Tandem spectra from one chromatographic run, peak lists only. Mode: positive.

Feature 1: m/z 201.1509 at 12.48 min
mz,intensity
67.056,7
79.054,6
81.068,8
91.054,25
93.072,16
95.085,18
105.069,49
107.082,8
117.068,16
119.087,15
129.068,16
130.076,13
131.082,29
133.108,8
141.074,5
142.086,8
143.083,8
144.087,9
145.102,100
146.106,13
146.170,6
157.099,8
159.119,18
160.122,10
185.163,5

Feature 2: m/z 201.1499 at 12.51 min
mz,intensity
67.054,6
79.055,7
81.073,6
91.055,14
92.056,3
93.072,8
95.086,4
103.053,3
105.070,31
106.072,3
107.085,7
117.070,16
119.087,8
128.063,6
129.069,7
130.077,11
131.087,22
133.101,8
142.076,4
143.085,14
144.091,6
145.101,100
146.103,15
147.078,3
155.090,3
157.103,4
159.117,16
160.116,3

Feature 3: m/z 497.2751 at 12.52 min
mz,intensity
129.069,2
143.089,1
147.115,2
175.144,3
185.132,13
185.192,1
186.142,1
203.143,18
204.145,2
231.138,100
232.140,20
233.149,2
249.152,3

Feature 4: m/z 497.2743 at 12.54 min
mz,intensity
129.069,1
133.102,1
143.086,3
144.091,1
147.083,1
147.119,1
157.099,1
161.133,1
175.148,3
185.132,12
186.136,2
203.144,17
204.145,3
231.137,100
232.144,17
232.217,1
233.149,3
249.151,4
250.152,1

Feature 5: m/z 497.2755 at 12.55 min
mz,intensity
105.067,1
129.069,3
143.087,1
145.097,1
147.112,1
161.131,2
175.150,5
185.134,12
186.133,1
203.143,17
204.146,2
204.181,1
231.139,100
232.141,13
233.148,2
249.147,5

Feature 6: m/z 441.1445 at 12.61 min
mz,intensity
107.080,3
121.059,3
187.145,26
189.163,9
215.142,13
216.145,4
233.155,100
234.157,20
235.153,4
337.149,9
338.166,4

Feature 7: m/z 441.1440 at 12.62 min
mz,intensity
107.082,2
131.087,2
132.094,2
145.106,2
177.091,3
187.148,31
188.150,3
189.157,5
198.135,2
215.144,14
216.151,4
233.153,100
234.158,15
234.223,3
337.150,7
338.143,2

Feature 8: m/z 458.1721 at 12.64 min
mz,intensity
187.148,16
189.160,8
189.192,6
209.176,4
215.147,9
233.156,100
234.160,22
337.147,19
338.152,9
440.213,5

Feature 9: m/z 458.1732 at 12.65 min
mz,intensity
187.147,20
189.158,4
215.143,12
216.138,3
233.154,100
234.158,15
276.201,4
337.146,25

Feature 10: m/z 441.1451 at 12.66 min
mz,intensity
81.069,1
93.072,1
105.071,1
123.113,1
131.085,2
145.103,1
161.142,1
177.094,2
187.150,22
188.150,4
189.160,4
197.140,2
215.145,14
216.151,3
233.153,100
234.158,19
235.160,2
337.151,6
338.149,3
396.306,1

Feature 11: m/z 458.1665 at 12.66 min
mz,intensity
132.103,4
187.144,12
189.169,4
215.141,10
233.154,100
234.157,14
235.155,5
331.666,3
337.152,26
338.150,4

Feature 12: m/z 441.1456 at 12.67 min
mz,intensity
105.069,2
131.086,1
187.149,19
188.151,4
189.166,2
197.135,2
215.143,17
216.144,2
233.153,100
234.157,16
235.152,1
265.129,1
337.145,6
338.146,3
339.147,1

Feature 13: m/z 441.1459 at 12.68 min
mz,intensity
95.084,1
105.078,1
117.080,1
131.081,2
145.099,2
146.117,1
147.118,1
187.149,31
188.152,5
189.162,4
189.231,1
197.127,2
206.170,1
215.146,14
216.141,2
231.081,1
233.153,100
234.157,15
309.158,1
337.153,8
338.158,2
339.145,2

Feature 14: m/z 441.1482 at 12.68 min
mz,intensity
93.063,1
105.074,2
123.135,1
139.086,1
187.148,30
188.153,6
189.164,5
190.169,3
197.133,2
215.141,18
216.149,3
233.154,100
234.156,21
235.161,2
337.151,7
338.161,2
339.166,2

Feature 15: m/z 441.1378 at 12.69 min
mz,intensity
95.084,2
107.085,1
123.082,1
146.120,2
147.114,1
153.091,1
187.149,24
188.170,3
189.164,5
192.105,2
198.169,1
215.142,14
216.150,2
233.153,100
233.273,2
234.157,21
235.162,1
255.213,1
337.154,4
363.794,1

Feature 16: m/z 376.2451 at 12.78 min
mz,intensity
209.127,39
218.131,25
219.113,17
274.197,27
275.237,15
292.203,80
293.187,60
302.186,100
303.199,15

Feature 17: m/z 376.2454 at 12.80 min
mz,intensity
125.066,7
208.146,11
209.127,52
210.126,6
218.131,13
275.181,10
292.202,82
292.253,19
293.190,92
294.195,20
302.190,100
303.183,21
343.208,8
358.243,29
358.305,10
360.221,6

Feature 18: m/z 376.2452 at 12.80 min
mz,intensity
126.057,4
208.145,5
209.131,35
210.102,4
218.127,13
275.176,13
276.176,5
292.201,82
293.189,66
294.208,12
294.252,6
302.185,100
303.192,16
343.232,5
358.256,8
359.248,4

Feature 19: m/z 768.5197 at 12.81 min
mz,intensity
376.260,100
377.259,21
393.285,92
394.285,25
543.824,5
749.342,4

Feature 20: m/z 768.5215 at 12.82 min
mz,intensity
223.153,2
376.258,100
377.263,12
393.286,47
394.286,19
395.284,3

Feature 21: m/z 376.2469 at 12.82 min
mz,intensity
126.057,5
208.156,4
209.128,48
210.121,5
218.129,10
219.114,5
275.180,13
276.188,8
292.204,73
293.187,54
294.188,12
302.186,100
303.188,19
343.221,5
358.246,18

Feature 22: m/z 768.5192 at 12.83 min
mz,intensity
376.115,3
376.259,100
377.265,25
377.409,3
378.271,6
393.287,77
393.414,4
394.280,21
394.334,10
394.441,2
395.275,3
398.269,3

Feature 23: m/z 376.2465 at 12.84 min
mz,intensity
125.068,8
126.054,6
209.128,39
210.128,9
218.123,9
219.114,4
275.175,13
292.203,62
293.188,63
294.191,15
302.185,100
303.189,20
358.252,13
359.254,4

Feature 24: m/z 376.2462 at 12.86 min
mz,intensity
57.072,5
208.141,4
209.133,27
210.116,5
218.131,7
219.108,5
275.174,9
292.200,70
293.187,58
294.190,9
302.186,100
303.186,18
358.254,10
359.256,4

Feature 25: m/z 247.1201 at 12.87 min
mz,intensity
59.049,10
91.056,11
95.013,74
95.057,8
96.014,8
105.070,15
107.088,13
109.100,65
110.107,8
119.088,10
123.116,10
131.087,24
133.100,17
143.087,12
145.100,14
147.043,10
151.110,12
159.080,12
159.123,9
161.095,20
171.086,8
173.133,30
186.101,11
189.097,8
201.134,8
229.124,100
230.122,17
231.148,20

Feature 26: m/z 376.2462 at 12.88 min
mz,intensity
57.072,10
108.041,4
160.105,5
164.121,6
209.130,41
210.107,7
210.135,6
218.125,16
219.111,5
274.188,6
275.179,20
276.171,5
292.204,71
293.186,69
293.303,4
294.191,19
302.186,100
302.325,5
303.196,19
358.244,20
359.249,5

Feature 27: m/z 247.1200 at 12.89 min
mz,intensity
81.071,11
93.070,15
95.013,68
95.047,8
105.071,11
107.087,13
109.062,12
109.101,72
121.067,8
123.115,7
131.086,26
133.103,16
143.085,9
144.093,9
145.101,18
151.112,16
157.101,8
159.078,18
159.107,8
161.094,21
173.094,8
173.132,18
183.117,9
186.102,8
189.092,9
201.123,12
229.123,100
230.125,17

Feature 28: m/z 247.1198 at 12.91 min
mz,intensity
67.054,6
81.032,11
81.069,12
91.053,11
93.070,9
95.013,68
105.070,13
107.084,11
109.067,8
109.101,64
119.085,7
131.085,17
133.101,13
143.082,12
145.066,9
145.102,9
151.111,10
157.099,6
158.107,8
159.080,17
161.096,19
173.132,14
183.118,7
189.092,6
201.127,13
214.099,6
229.123,100
230.129,12

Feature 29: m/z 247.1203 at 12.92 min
mz,intensity
81.034,7
81.070,9
91.055,12
93.071,9
95.013,72
95.050,10
105.072,10
107.086,19
109.065,12
109.102,65
115.053,6
117.068,6
119.083,11
129.068,5
131.087,15
133.101,17
143.085,11
145.101,8
151.113,10
159.081,22
161.094,17
168.093,7
173.132,15
186.106,7
189.090,9
201.123,12
229.122,100
230.124,19

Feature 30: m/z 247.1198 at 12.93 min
mz,intensity
79.053,7
81.033,10
81.070,9
91.055,13
93.069,11
95.013,71
105.069,10
107.087,12
109.066,11
109.102,68
119.085,8
123.116,6
131.086,17
133.101,18
143.084,10
145.099,11
146.072,6
147.045,6
151.112,13
159.081,18
159.116,8
161.095,16
171.080,8
173.133,19
189.088,10
201.126,13
229.123,100
230.127,15

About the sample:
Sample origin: Eremophila sturtii
Mass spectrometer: micrOTOF-Q II
Preparation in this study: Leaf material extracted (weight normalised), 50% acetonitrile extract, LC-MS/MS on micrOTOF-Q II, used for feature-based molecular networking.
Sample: material: leaf extract; phylogenetic clade: h; setting: eremean
Study: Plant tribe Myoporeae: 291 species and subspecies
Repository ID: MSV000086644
